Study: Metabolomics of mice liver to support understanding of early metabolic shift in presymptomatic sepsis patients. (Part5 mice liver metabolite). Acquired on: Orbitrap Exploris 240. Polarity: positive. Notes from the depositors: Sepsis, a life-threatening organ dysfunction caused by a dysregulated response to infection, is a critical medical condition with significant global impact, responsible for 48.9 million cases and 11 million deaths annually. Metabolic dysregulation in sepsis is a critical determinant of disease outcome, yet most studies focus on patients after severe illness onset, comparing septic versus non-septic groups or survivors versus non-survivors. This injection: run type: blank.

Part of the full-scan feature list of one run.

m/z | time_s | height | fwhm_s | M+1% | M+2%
285.206 | 799 | 6.5e4 | 26 | - | -
85.101 | 799 | 6.2e4 | 29 | - | -
88.022 | 799 | 6.1e4 | 24 | - | -
552.483 | 799 | 5.7e4 | 11 | - | -
631.894 | 799 | 5.5e4 | 6 | - | -
364.834 | 800 | 9.6e4 | 141 | - | -
656.495 | 800 | 8.8e4 | 5 | - | -
716.437 | 800 | 6.2e4 | 13 | - | -
503.799 | 800 | 6.0e4 | 6 | - | -
350.326 | 800 | 7.0e4 | 11 | - | -
291.195 | 800 | 6.6e4 | 20 | - | -
187.096 | 800 | 6.0e4 | 5 | - | -
609.881 | 800 | 5.9e4 | 6 | - | -
315.253 | 800 | 5.8e4 | 7 | - | -
87.083 | 801 | 4.1e5 | 5 | - | -
565.855 | 801 | 9.4e4 | 17 | - | -
127.112 | 801 | 6.6e4 | 19 | - | -
135.102 | 801 | 6.1e4 | 9 | - | -
337.932 | 801 | 5.7e4 | 8 | - | -
499.765 | 801 | 5.4e4 | 9 | - | -
253.180 | 802 | 7.9e4 | 101 | - | -
127.075 | 802 | 7.4e4 | 26 | - | -
587.868 | 802 | 7.1e4 | 13 | - | -
380.337 | 802 | 5.9e4 | 13 | - | -
225.110 | 802 | 5.7e4 | 9 | - | -
239.127 | 802 | 4.6e4 | 3 | - | -
496.421 | 802 | 3.1e5 | 10 | 30 | -
272.258 | 802 | 7.1e4 | 41 | - | -
288.290 | 802 | 6.8e4 | 6 | - | -
448.350 | 802 | 6.7e4 | 10 | - | -
93.070 | 802 | 5.3e4 | 7 | - | -
142.086 | 803 | 6.8e4 | 30 | - | -
440.869 | 803 | 5.9e4 | 6 | - | -
352.306 | 803 | 5.3e4 | 7 | - | -
96.044 | 803 | 5.1e4 | 5 | - | -
139.075 | 804 | 6.6e4 | 30 | - | -
89.964 | 804 | 6.6e4 | 19 | - | -
446.801 | 804 | 6.5e4 | 7 | - | -
184.133 | 804 | 6.3e4 | 7 | - | -
608.385 | 804 | 5.1e4 | 3 | - | -
70.073 | 804 | 7.9e4 | 63 | - | -
601.375 | 804 | 7.5e4 | 19 | - | -
369.384 | 804 | 7.4e4 | 11 | - | -
143.070 | 804 | 7.1e4 | 38 | - | -
332.290 | 804 | 6.6e4 | 6 | - | -
691.351 | 804 | 5.8e4 | 13 | - | -
631.393 | 805 | 7.8e4 | 16 | - | -
452.395 | 806 | 2.3e5 | 11 | 29 | -
278.246 | 806 | 6.6e4 | 11 | - | -
158.118 | 806 | 6.3e4 | 10 | - | -
538.539 | 806 | 6.2e4 | 11 | - | -
591.496 | 806 | 6.1e4 | 32 | - | -
566.550 | 806 | 5.9e4 | 9 | - | -
230.890 | 806 | 5.7e4 | 3 | - | -
612.469 | 806 | 8.8e4 | 13 | - | -
467.301 | 806 | 6.3e4 | 7 | - | -
394.352 | 806 | 6.1e4 | 26 | - | -
172.170 | 806 | 6.0e4 | 23 | - | -
326.147 | 807 | 6.6e4 | 24 | - | -
336.326 | 807 | 5.7e4 | 9 | - | -
67.054 | 807 | 5.5e4 | 5 | - | -
185.154 | 807 | 4.6e4 | 9 | - | -
287.149 | 808 | 7.0e4 | 8 | - | -
73.969 | 808 | 5.6e4 | 7 | - | -
653.407 | 808 | 5.5e4 | 5 | - | -
543.842 | 808 | 9.2e4 | 13 | - | -
313.178 | 808 | 7.0e4 | 24 | - | -
760.221 | 808 | 6.4e4 | 13 | - | -
384.838 | 808 | 5.3e4 | 3 | - | -
282.204 | 809 | 6.3e4 | 24 | - | -
532.710 | 809 | 5.6e4 | 9 | - | -
87.084 | 810 | 2.0e5 | 9 | - | -
568.442 | 810 | 1.2e5 | 12 | - | -
197.117 | 810 | 7.6e4 | 20 | - | -
522.597 | 810 | 7.5e4 | 31 | - | -
331.889 | 811 | 8.6e4 | 79 | - | -
131.070 | 811 | 7.6e4 | 28 | - | -
174.962 | 811 | 7.3e4 | 32 | - | -
103.075 | 811 | 7.0e4 | 28 | - | -
503.799 | 811 | 6.4e4 | 6 | - | -
573.358 | 811 | 6.3e4 | 7 | - | -
439.379 | 811 | 6.2e4 | 10 | - | -
472.780 | 811 | 6.1e4 | 13 | - | -
431.778 | 811 | 6.0e4 | 7 | - | -
380.301 | 811 | 6.0e4 | 12 | - | -
96.044 | 811 | 5.8e4 | 5 | - | -
477.802 | 811 | 5.4e4 | 5 | - | -
111.044 | 811 | 5.4e4 | 6 | - | -
279.232 | 811 | 7.6e4 | 18 | - | -
330.009 | 811 | 6.2e4 | 6 | - | -
129.048 | 811 | 6.0e4 | 6 | - | -
237.221 | 811 | 5.0e4 | 9 | - | -
350.327 | 812 | 7.3e4 | 18 | - | -
253.946 | 812 | 6.0e4 | 16 | - | -
507.794 | 813 | 2.5e5 | 3 | - | -
521.773 | 813 | 2.2e5 | 3 | - | -
470.812 | 813 | 1.8e5 | 5 | - | -
579.362 | 813 | 1.0e5 | 62 | - | -
380.337 | 813 | 7.2e4 | 3 | - | -
517.778 | 813 | 7.0e4 | 10 | - | -
270.279 | 813 | 6.7e4 | 5 | - | -
200.165 | 813 | 5.0e4 | 7 | - | -
427.392 | 813 | 1.9e5 | 7 | - | -
343.296 | 813 | 6.4e4 | 34 | - | -
672.411 | 813 | 6.1e4 | 9 | - | -
502.840 | 813 | 5.9e4 | 19 | - | -
152.969 | 813 | 5.1e4 | 4 | - | -
303.289 | 814 | 1.5e5 | 10 | - | -
564.359 | 814 | 7.1e4 | 32 | - | -
300.290 | 814 | 7.0e4 | 24 | - | -
244.227 | 814 | 6.6e4 | 26 | - | -
202.144 | 814 | 5.6e4 | 8 | - | -
85.101 | 814 | 5.5e4 | 5 | - | -
220.935 | 814 | 5.3e4 | 5 | - | -
359.243 | 815 | 7.3e4 | 53 | - | -
103.050 | 815 | 7.3e4 | 38 | - | -
88.022 | 815 | 6.9e4 | 7 | - | -
397.272 | 815 | 6.5e4 | 11 | - | -
760.582 | 815 | 5.9e4 | 7 | - | -
348.311 | 815 | 7.0e4 | 13 | - | -
786.601 | 815 | 5.6e4 | 6 | - | -
524.415 | 816 | 1.3e5 | 10 | - | -
144.102 | 816 | 7.0e4 | 20 | - | -
319.284 | 816 | 6.8e4 | 16 | - | -
703.215 | 816 | 6.2e4 | 7 | - | -
168.102 | 816 | 5.5e4 | 4 | - | -
440.268 | 816 | 5.3e4 | 16 | - | -
521.829 | 817 | 8.5e4 | 37 | - | -
143.107 | 817 | 7.9e4 | 30 | - | -
287.269 | 817 | 7.5e4 | 26 | - | -
508.457 | 817 | 7.4e4 | 15 | - | -
123.055 | 817 | 7.2e4 | 13 | - | -
181.987 | 817 | 7.0e4 | 5 | - | -
246.862 | 817 | 6.7e4 | 9 | - | -
225.185 | 817 | 6.3e4 | 15 | - | -
528.768 | 817 | 6.3e4 | 14 | - | -
309.241 | 817 | 6.2e4 | 10 | - | -
491.309 | 817 | 9.2e4 | 41 | - | -
109.065 | 817 | 8.7e4 | 133 | - | -
135.117 | 817 | 7.1e4 | 44 | - | -
609.882 | 817 | 7.0e4 | 10 | - | -
135.102 | 817 | 5.6e4 | 5 | - | -
237.148 | 817 | 4.9e4 | 6 | - | -
88.087 | 817 | 4.6e4 | 7 | - | -
469.296 | 818 | 7.7e4 | 41 | - | -
183.174 | 818 | 7.2e4 | 39 | - | -
716.553 | 818 | 7.0e4 | 5 | - | -
196.126 | 818 | 6.6e4 | 20 | - | -
150.112 | 818 | 6.2e4 | 12 | - | -
369.240 | 818 | 6.1e4 | 10 | - | -
328.011 | 818 | 5.8e4 | 12 | - | -
554.411 | 819 | 7.7e4 | 29 | - | -
760.222 | 819 | 7.2e4 | 5 | - | -
158.118 | 819 | 4.7e4 | 9 | - | -
702.214 | 819 | 1.0e5 | 10 | - | -
269.211 | 819 | 8.5e4 | 86 | - | -
744.454 | 819 | 6.7e4 | 9 | - | -
246.178 | 819 | 6.4e4 | 22 | - | -
369.384 | 820 | 8.2e4 | 9 | - | -
229.143 | 821 | 6.2e4 | 11 | - | -
75.100 | 821 | 5.7e4 | 14 | - | -
480.390 | 821 | 9.3e4 | 12 | - | -
153.127 | 821 | 6.3e4 | 18 | - | -
119.086 | 821 | 6.2e4 | 5 | - | -
655.262 | 821 | 6.0e4 | 4 | - | -
672.526 | 822 | 1.1e5 | 6 | - | -
565.855 | 822 | 7.4e4 | 9 | - | -
347.125 | 822 | 7.3e4 | 36 | - | -
716.438 | 822 | 5.7e4 | 9 | - | -
587.868 | 823 | 7.8e4 | 15 | - | -
199.133 | 823 | 7.3e4 | 14 | - | -
93.070 | 823 | 5.5e4 | 10 | - | -
288.290 | 823 | 5.4e4 | 8 | - | -
220.935 | 823 | 5.4e4 | 9 | - | -
337.932 | 823 | 8.1e4 | 16 | - | -
136.990 | 823 | 7.7e4 | 61 | - | -
215.126 | 823 | 6.9e4 | 14 | - | -
397.272 | 823 | 6.1e4 | 15 | - | -
237.185 | 823 | 5.9e4 | 7 | - | -
313.178 | 823 | 5.4e4 | 8 | - | -
270.279 | 824 | 7.6e4 | 9 | - | -
230.183 | 825 | 6.6e4 | 28 | - | -
629.503 | 825 | 6.4e4 | 5 | - | -
285.206 | 825 | 5.8e4 | 8 | - | -
195.101 | 825 | 5.3e4 | 5 | - | -
467.301 | 825 | 5.2e4 | 4 | - | -
379.282 | 825 | 7.7e4 | 5 | - | -
206.988 | 825 | 6.7e4 | 14 | - | -
213.160 | 825 | 5.9e4 | 9 | - | -
233.175 | 825 | 5.8e4 | 12 | - | -
268.227 | 825 | 5.2e4 | 5 | - | -
388.355 | 826 | 7.6e4 | 24 | - | -
148.097 | 826 | 6.4e4 | 5 | - | -
97.101 | 826 | 6.1e4 | 7 | - | -
154.123 | 826 | 6.0e4 | 14 | - | -
532.710 | 826 | 5.8e4 | 7 | - | -
193.159 | 826 | 5.6e4 | 7 | - | -
439.380 | 826 | 5.2e4 | 9 | - | -
366.373 | 827 | 2.8e5 | 29 | - | -
495.224 | 827 | 9.0e4 | 45 | - | -
631.393 | 827 | 7.1e4 | 9 | - | -
300.290 | 827 | 7.1e4 | 27 | - | -
88.039 | 827 | 6.3e4 | 8 | - | -
265.253 | 827 | 6.0e4 | 9 | - | -
133.960 | 827 | 5.0e4 | 10 | - | -
760.464 | 827 | 8.9e4 | 26 | - | -
125.032 | 827 | 8.6e4 | 76 | - | -
187.096 | 827 | 6.6e4 | 22 | - | -
684.203 | 827 | 6.2e4 | 15 | - | -
628.500 | 828 | 1.6e5 | 8 | - | -
340.394 | 828 | 1.3e5 | 20 | - | -
70.073 | 828 | 8.4e4 | 16 | - | -
249.206 | 828 | 7.8e4 | 119 | - | -
332.290 | 828 | 5.5e4 | 19 | - | -
281.246 | 829 | 1.7e5 | 9 | - | -
106.086 | 829 | 6.6e4 | 20 | - | -
269.174 | 829 | 6.1e4 | 5 | - | -
177.112 | 829 | 5.7e4 | 14 | - | -
207.174 | 829 | 5.7e4 | 12 | - | -
367.376 | 829 | 7.8e4 | 24 | - | -
601.374 | 829 | 7.1e4 | 19 | - | -
294.920 | 830 | 2.9e5 | 3 | - | -
584.473 | 830 | 2.2e5 | 7 | 31 | -
85.101 | 830 | 8.3e4 | 20 | - | -
369.384 | 830 | 6.4e4 | 4 | - | -
472.780 | 830 | 6.2e4 | 7 | - | -
517.778 | 830 | 5.8e4 | 5 | - | -
691.351 | 830 | 5.6e4 | 7 | - | -
514.790 | 830 | 5.2e4 | 9 | - | -
365.303 | 831 | 7.3e4 | 15 | - | -
144.983 | 831 | 7.0e4 | 53 | - | -
282.204 | 831 | 6.9e4 | 11 | - | -
481.817 | 831 | 6.8e4 | 17 | - | -
568.442 | 831 | 6.6e4 | 7 | - | -
129.048 | 831 | 6.4e4 | 9 | - | -
384.838 | 831 | 5.1e4 | 6 | - | -
452.395 | 831 | 6.0e4 | 3 | - | -
150.112 | 831 | 5.5e4 | 5 | - | -
119.085 | 832 | 7.4e4 | 5 | - | -
229.143 | 832 | 7.4e4 | 7 | - | -
183.174 | 832 | 6.7e4 | 8 | - | -
587.868 | 832 | 6.5e4 | 4 | - | -
656.495 | 832 | 5.4e4 | 5 | - | -
440.869 | 833 | 7.1e4 | 36 | - | -
291.195 | 833 | 6.9e4 | 24 | - | -
103.050 | 833 | 6.6e4 | 12 | - | -
446.802 | 833 | 6.3e4 | 7 | - | -
196.126 | 833 | 6.7e4 | 14 | - | -
760.222 | 833 | 6.3e4 | 14 | - | -
540.447 | 834 | 2.4e5 | 8 | 39 | -
144.102 | 834 | 7.1e4 | 11 | - | -
716.436 | 834 | 6.4e4 | 5 | - | -
394.352 | 834 | 5.9e4 | 9 | - | -
440.268 | 834 | 5.6e4 | 10 | - | -
464.431 | 835 | 1.0e5 | 18 | - | -
612.469 | 835 | 7.2e4 | 7 | - | -
272.258 | 835 | 6.3e4 | 17 | - | -
268.227 | 835 | 5.3e4 | 5 | - | -
191.143 | 835 | 6.5e4 | 8 | - | -
154.123 | 835 | 6.1e4 | 5 | - | -
595.372 | 835 | 6.0e4 | 14 | - | -
142.086 | 835 | 5.6e4 | 5 | - | -
308.295 | 836 | 9.5e4 | 5 | - | -
524.416 | 836 | 7.5e4 | 5 | - | -
415.211 | 836 | 6.7e4 | 5 | - | -
245.051 | 836 | 6.4e4 | 18 | - | -
285.206 | 836 | 6.1e4 | 7 | - | -
89.964 | 836 | 5.5e4 | 5 | - | -
422.311 | 836 | 4.8e4 | 4 | - | -
267.268 | 836 | 6.1e4 | 7 | - | -
220.935 | 836 | 6.0e4 | 6 | - | -
121.954 | 836 | 5.5e4 | 5 | - | -
67.054 | 836 | 5.4e4 | 9 | - | -
336.326 | 836 | 5.0e4 | 5 | - | -
467.301 | 837 | 8.5e4 | 5 | - | -
93.070 | 837 | 5.6e4 | 10 | - | -
257.248 | 837 | 5.0e4 | 4 | - | -
496.421 | 838 | 2.9e5 | 8 | 29 | -
343.296 | 838 | 6.4e4 | 9 | - | -
195.101 | 838 | 6.1e4 | 8 | - | -
491.309 | 838 | 7.3e4 | 9 | - | -
230.890 | 838 | 6.4e4 | 7 | - | -
684.297 | 838 | 5.2e4 | 5 | - | -
332.290 | 838 | 5.0e4 | 5 | - | -
359.352 | 839 | 7.9e4 | 18 | - | -
631.392 | 839 | 7.9e4 | 7 | - | -
326.147 | 839 | 6.5e4 | 10 | - | -
528.768 | 839 | 5.9e4 | 12 | - | -
253.946 | 839 | 5.6e4 | 5 | - | -
135.102 | 840 | 7.1e4 | 22 | - | -
181.987 | 840 | 5.9e4 | 6 | - | -
543.842 | 840 | 8.3e4 | 30 | - | -
213.160 | 840 | 6.8e4 | 15 | - | -
489.315 | 840 | 6.5e4 | 10 | - | -
154.123 | 840 | 6.1e4 | 6 | - | -
225.111 | 840 | 5.5e4 | 6 | - | -
184.144 | 840 | 5.4e4 | 8 | - | -
133.960 | 840 | 4.6e4 | 7 | - | -
131.070 | 841 | 7.3e4 | 23 | - | -
359.243 | 841 | 6.6e4 | 4 | - | -
716.438 | 841 | 5.7e4 | 3 | - | -
452.395 | 842 | 3.1e5 | 7 | 27 | -
477.301 | 842 | 9.1e4 | 64 | - | -
207.159 | 842 | 6.7e4 | 13 | - | -
376.379 | 842 | 6.5e4 | 13 | - | -
241.143 | 842 | 6.0e4 | 5 | - | -
556.442 | 842 | 5.3e4 | 8 | - | -
135.117 | 842 | 6.8e4 | 6 | - | -
503.799 | 842 | 6.1e4 | 5 | - | -
481.891 | 842 | 5.3e4 | 5 | - | -
568.442 | 843 | 8.0e4 | 9 | - | -
521.829 | 843 | 7.5e4 | 10 | - | -
143.070 | 843 | 6.6e4 | 10 | - | -
244.227 | 843 | 6.6e4 | 14 | - | -
422.311 | 843 | 6.2e4 | 3 | - | -
303.289 | 844 | 2.7e5 | 8 | - | -
391.342 | 844 | 1.1e5 | 5 | - | -
394.353 | 844 | 7.8e4 | 9 | - | -
361.222 | 844 | 6.7e4 | 12 | - | -
144.102 | 844 | 6.4e4 | 8 | - | -
143.107 | 844 | 5.7e4 | 7 | - | -
207.174 | 844 | 5.2e4 | 6 | - | -
320.316 | 844 | 7.8e4 | 5 | - | -
684.203 | 844 | 6.0e4 | 9 | - | -
278.246 | 844 | 5.0e4 | 6 | - | -
168.102 | 845 | 7.3e4 | 15 | - | -
237.185 | 845 | 6.6e4 | 20 | - | -
294.920 | 846 | 3.8e5 | 3 | - | -
408.368 | 846 | 2.1e5 | 7 | - | -
153.127 | 846 | 7.5e4 | 18 | - | -
197.117 | 846 | 7.2e4 | 31 | - | -
472.781 | 846 | 6.3e4 | 19 | - | -
181.987 | 846 | 5.8e4 | 7 | - | -
313.177 | 846 | 7.4e4 | 9 | - | -
193.971 | 846 | 6.7e4 | 13 | - | -
253.946 | 846 | 6.5e4 | 5 | - | -
282.204 | 846 | 6.1e4 | 5 | - | -
518.369 | 847 | 1.0e5 | 9 | - | -
288.290 | 847 | 7.8e4 | 16 | - | -
701.410 | 847 | 7.5e4 | 22 | - | -
127.075 | 847 | 6.4e4 | 19 | - | -
347.125 | 847 | 5.7e4 | 6 | - | -
332.290 | 847 | 5.5e4 | 9 | - | -
364.342 | 848 | 1.5e5 | 7 | - | -
347.316 | 848 | 1.4e5 | 7 | - | -
420.405 | 848 | 9.4e4 | 15 | - | -
268.227 | 848 | 6.9e4 | 12 | - | -
402.358 | 848 | 6.1e4 | 16 | - | -
337.932 | 848 | 5.5e4 | 16 | - | -
202.144 | 848 | 5.0e4 | 7 | - | -
507.794 | 848 | 3.0e5 | 6 | - | -
471.796 | 848 | 2.9e5 | 7 | - | -
521.773 | 848 | 2.7e5 | 5 | - | -
483.816 | 848 | 2.5e5 | 6 | - | -
470.812 | 848 | 2.3e5 | 4 | - | -
517.779 | 848 | 9.0e4 | 26 | - | -
481.817 | 848 | 9.0e4 | 13 | - | -
319.284 | 848 | 7.4e4 | 11 | - | -
326.147 | 848 | 6.9e4 | 9 | - | -
215.126 | 848 | 6.1e4 | 6 | - | -
88.039 | 848 | 6.1e4 | 13 | - | -
297.279 | 849 | 1.8e5 | 11 | - | -
565.855 | 849 | 7.5e4 | 17 | - | -
187.096 | 849 | 6.9e4 | 3 | - | -
431.777 | 849 | 6.7e4 | 13 | - | -
287.269 | 849 | 6.3e4 | 9 | - | -
434.852 | 850 | 8.1e4 | 93 | - | -
97.101 | 850 | 5.8e4 | 5 | - | -
337.272 | 850 | 9.0e4 | 28 | - | -
103.050 | 850 | 7.1e4 | 15 | - | -
684.204 | 850 | 6.9e4 | 7 | - | -
528.768 | 850 | 6.6e4 | 9 | - | -
154.123 | 850 | 5.4e4 | 6 | - | -
308.280 | 850 | 5.4e4 | 7 | - | -
609.380 | 851 | 1.0e5 | 39 | - | -
172.170 | 851 | 7.4e4 | 33 | - | -
524.416 | 851 | 6.8e4 | 7 | - | -
207.174 | 851 | 5.5e4 | 5 | - | -
347.126 | 852 | 7.8e4 | 8 | - | -
631.392 | 852 | 7.1e4 | 11 | - | -
87.085 | 852 | 7.1e4 | 8 | - | -
143.107 | 852 | 6.4e4 | 17 | - | -
554.410 | 852 | 1.7e5 | 21 | - | -
184.133 | 852 | 7.1e4 | 21 | - | -
415.212 | 852 | 7.0e4 | 9 | - | -
135.117 | 852 | 6.8e4 | 44 | - | -
155.047 | 852 | 6.0e4 | 9 | - | -
125.107 | 852 | 5.3e4 | 5 | - | -
670.233 | 853 | 3.4e5 | 43 | - | -
587.868 | 853 | 7.6e4 | 17 | - | -
361.222 | 853 | 7.1e4 | 13 | - | -
185.154 | 853 | 6.8e4 | 12 | - | -
440.268 | 853 | 6.5e4 | 5 | - | -
193.970 | 853 | 6.5e4 | 13 | - | -
206.988 | 853 | 5.7e4 | 16 | - | -
655.262 | 854 | 2.4e5 | 38 | - | -
609.881 | 854 | 8.2e4 | 7 | - | -
106.086 | 854 | 6.9e4 | 7 | - | -
573.359 | 854 | 6.7e4 | 11 | - | -
218.211 | 854 | 5.9e4 | 7 | - | -
